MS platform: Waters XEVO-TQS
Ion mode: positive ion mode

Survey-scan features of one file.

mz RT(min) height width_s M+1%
304.284 2.79 8.8e6 60 -
105.116 2.85 8.5e6 44 -
333.283 2.85 7.9e6 66 -
332.259 2.90 2.2e7 139 -
332.323 2.90 2.0e7 149 -
332.579 2.90 1.5e7 146 -
59.082 2.90 1.2e7 168 -
135.719 2.95 1.3e8 47 -
135.783 2.95 1.3e8 54 -
135.847 2.95 1.3e8 57 -
135.911 2.95 1.3e8 57 -
136.040 2.95 1.3e8 63 -
136.104 2.95 1.3e8 60 -
136.168 2.95 1.3e8 57 -
136.232 2.95 1.3e8 57 -
136.296 2.95 1.3e8 51 -
136.360 2.95 1.3e8 38 -
135.975 2.95 1.3e8 60 -
135.591 2.95 1.3e8 32 -
136.424 2.95 9.9e7 28 -
136.488 2.95 3.6e7 25 -
137.000 2.95 3.0e7 22 -
137.064 2.95 2.8e7 32 -
137.192 2.95 2.7e7 28 -
137.128 2.95 2.6e7 28 -
136.936 2.95 2.6e7 25 -
137.256 2.95 2.5e7 28 -
257.871 2.95 2.4e7 28 -
137.320 2.95 2.3e7 19 -
258.063 2.95 2.3e7 25 -
136.744 2.95 2.2e7 28 -
257.999 2.95 2.1e7 35 -
257.679 2.95 1.9e7 22 -
136.680 2.95 1.8e7 28 -
258.191 2.95 1.8e7 28 -
257.615 2.95 1.7e7 38 -
258.255 2.95 1.6e7 38 -
259.791 2.95 1.6e7 28 -
259.983 2.95 1.6e7 25 -
259.919 2.95 1.5e7 38 -
257.487 2.95 1.4e7 35 -
260.111 2.95 1.4e7 32 -
136.616 2.95 1.3e7 25 -
137.384 2.95 1.2e7 28 -
260.047 2.95 1.2e7 35 -
259.599 2.95 1.2e7 22 -
258.319 2.95 1.2e7 22 -
260.240 2.95 1.2e7 25 -
259.663 2.95 1.1e7 22 -
262.096 2.95 1.0e7 22 -
262.032 2.95 9.0e6 16 -
332.707 2.95 8.9e6 60 -
261.840 2.95 8.7e6 19 -
135.655 3.01 1.3e8 41 -
135.527 3.01 3.8e7 35 -
136.872 3.01 2.8e7 28 -
136.808 3.01 2.8e7 28 -
257.935 3.01 2.3e7 32 -
257.807 3.01 2.3e7 25 -
257.743 3.01 2.3e7 22 -
258.127 3.01 2.2e7 25 -
257.551 3.01 1.5e7 35 -
259.855 3.01 1.4e7 25 -
259.727 3.01 1.2e7 25 -
260.176 3.01 1.1e7 28 -
138.921 3.01 1.1e7 180 -
259.535 3.01 1.0e7 19 -
261.968 3.01 9.5e6 16 -
304.092 3.01 9.2e6 70 -
303.900 3.01 8.5e6 60 -
332.963 3.01 8.4e6 16 -
332.771 3.01 7.9e6 35 -
159.600 3.01 7.6e6 73 -
332.899 3.01 7.4e6 44 -
332.387 3.06 2.3e7 139 -
332.003 3.06 1.9e7 177 -
332.515 3.06 1.8e7 158 -
331.811 3.06 1.4e7 130 -
331.747 3.06 1.2e7 146 -
58.826 3.06 1.0e7 165 -
333.155 3.06 8.7e6 54 -
333.027 3.06 8.5e6 19 -
333.219 3.06 8.1e6 51 -
332.643 3.11 1.1e7 158 -
98.138 3.11 1.0e7 199 -
207.360 3.11 9.1e6 161 -
333.091 3.11 9.1e6 44 -
97.817 3.11 8.7e6 127 -
304.412 3.16 8.9e6 41 -
333.347 3.16 8.6e6 32 -
348.007 3.16 8.2e6 73 -
304.028 3.22 8.5e6 89 -
58.762 3.27 9.9e6 142 -
347.815 3.27 9.6e6 76 -
59.338 3.27 8.7e6 28 -
332.195 3.32 2.2e7 142 -
58.954 3.32 1.2e7 165 -
367.916 3.32 9.5e6 199 -
347.623 3.32 8.6e6 47 -
200.509 3.32 8.2e6 54 -
